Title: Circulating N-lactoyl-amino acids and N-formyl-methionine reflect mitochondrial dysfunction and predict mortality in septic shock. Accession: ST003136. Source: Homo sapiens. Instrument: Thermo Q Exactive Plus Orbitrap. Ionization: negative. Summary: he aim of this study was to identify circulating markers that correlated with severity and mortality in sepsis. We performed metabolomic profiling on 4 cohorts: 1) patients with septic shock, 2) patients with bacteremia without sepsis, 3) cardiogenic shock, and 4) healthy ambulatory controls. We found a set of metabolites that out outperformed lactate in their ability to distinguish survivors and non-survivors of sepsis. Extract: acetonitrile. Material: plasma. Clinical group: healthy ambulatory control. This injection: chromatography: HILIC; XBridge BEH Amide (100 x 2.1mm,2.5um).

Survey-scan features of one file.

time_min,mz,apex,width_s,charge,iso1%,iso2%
4.14,174.038,5.1e5,10,-,-,-
4.14,117.056,2.3e5,16,-,-,-
4.14,277.074,2.2e5,9,-,-,-
4.14,149.993,2.0e5,10,-,-,-
4.14,144.046,2.0e5,19,-,-,-
4.14,114.024,1.8e5,9,-,-,-
4.14,130.051,1.8e5,6,-,-,-
4.14,147.066,1.5e5,13,-,-,-
4.14,176.002,1.3e5,7,-,-,-
4.14,146.061,1.2e5,5,-,-,-
4.14,134.047,9.0e4,31,-,-,-
4.14,399.113,7.8e4,9,-,-,-
4.14,132.027,6.9e4,11,-,-,-
4.16,202.068,4.3e5,7,-,-,-
4.16,106.050,3.5e5,6,-,-,-
4.16,205.078,3.4e5,6,-,-,-
4.16,89.014,2.7e5,6,-,-,-
4.16,146.983,2.4e5,10,-,-,-
4.16,164.077,1.9e5,9,-,-,-
4.16,185.043,1.9e5,9,-,-,-
4.16,267.109,1.7e5,5,-,-,-
4.16,142.910,1.6e5,25,-,-,-
4.16,217.080,1.4e5,6,-,-,-
4.16,160.040,1.3e5,13,-,-,-
4.16,402.124,8.6e4,9,-,-,-
4.16,328.151,7.4e4,5,-,-,-
4.16,148.980,7.2e4,9,-,-,-
4.18,262.987,2.3e5,12,-,-,-
4.18,218.064,1.1e5,6,-,-,-
4.18,235.039,1.1e5,5,-,-,-
4.20,167.932,1.6e5,16,-,-,-
4.22,130.038,4.8e5,6,-,-,-
4.22,162.839,3.7e5,7,-,-,-
4.22,160.842,3.5e5,7,-,-,-
4.22,270.798,3.5e5,13,-,-,-
4.22,291.996,3.2e5,14,-,-,-
4.22,99.009,1.8e5,7,-,-,-
4.22,130.096,1.6e5,6,-,-,-
4.22,100.946,1.4e5,37,-,-,-
4.22,343.995,7.4e4,7,-,-,-
4.22,218.049,7.1e4,5,-,-,-
4.22,132.868,6.8e4,8,-,-,-
4.22,169.929,5.2e4,11,-,-,-
4.22,227.202,5.0e4,51,-,-,-
4.22,168.858,3.7e4,7,-,-,-
4.22,228.813,3.6e4,7,-,-,-
4.24,208.935,7.3e5,7,-,-,-
4.24,116.072,6.0e5,5,-,-,-
4.24,129.019,5.6e5,7,1,6,-
4.24,268.801,4.4e5,12,-,-,-
4.24,98.949,4.3e5,25,-,-,-
4.24,133.051,3.2e5,7,-,-,-
4.24,221.006,3.2e5,7,-,-,-
4.24,266.804,2.9e5,11,-,-,-
4.24,173.057,2.7e5,6,-,-,-
4.24,190.072,2.2e5,6,-,-,-
4.24,159.077,1.9e5,6,-,-,-
4.24,208.845,1.8e5,13,-,-,-
4.24,290.068,1.7e5,6,-,-,-
4.24,287.058,1.6e5,6,-,-,-
4.24,225.113,1.5e5,9,-,-,-
4.24,332.916,1.5e5,6,-,-,-
4.24,284.775,1.3e5,9,-,-,-
4.24,294.156,1.3e5,7,-,-,-
4.24,212.840,1.2e5,11,-,-,-
4.24,103.044,1.2e5,5,-,-,-
4.24,282.778,1.2e5,7,-,-,-
4.24,328.757,1.2e5,8,-,-,-
4.24,286.772,1.1e5,8,-,-,-
4.24,174.017,1.0e5,5,-,-,-
4.24,272.795,9.8e4,9,-,-,-
4.24,250.982,9.3e4,11,-,-,-
4.24,258.921,8.6e4,5,-,-,-
4.24,127.040,8.3e4,8,-,-,-
4.24,384.718,7.1e4,7,-,-,-
4.24,294.994,7.0e4,7,-,-,-
4.24,251.129,7.0e4,7,-,-,-
4.24,314.906,6.3e4,16,-,-,-
4.24,342.734,6.1e4,5,-,-,-
4.24,170.057,5.4e4,5,-,-,-
4.24,197.068,5.3e4,5,-,-,-
4.24,331.034,5.2e4,7,-,-,-
4.24,220.887,4.9e4,19,-,-,-
4.24,140.035,4.5e4,29,-,-,-
4.24,145.051,4.2e4,12,-,-,-
4.24,271.041,4.1e4,6,-,-,-
4.24,241.145,3.4e4,14,-,-,-
4.24,123.056,3.2e4,37,-,-,-
4.24,292.846,3.1e4,24,-,-,-
4.26,212.091,7.0e5,7,1,9,-
4.26,158.082,5.5e5,7,-,-,-
4.26,88.041,4.9e5,4,-,-,-
4.26,119.947,4.8e5,11,-,-,-
4.26,194.906,4.4e5,11,-,-,-
4.26,330.919,3.5e5,6,-,-,-
4.26,210.932,3.1e5,7,-,-,-
4.26,210.842,2.6e5,13,-,-,-
4.26,215.073,2.5e5,8,-,-,-
4.26,146.966,1.9e5,11,-,-,-
4.26,312.909,1.7e5,6,-,-,-
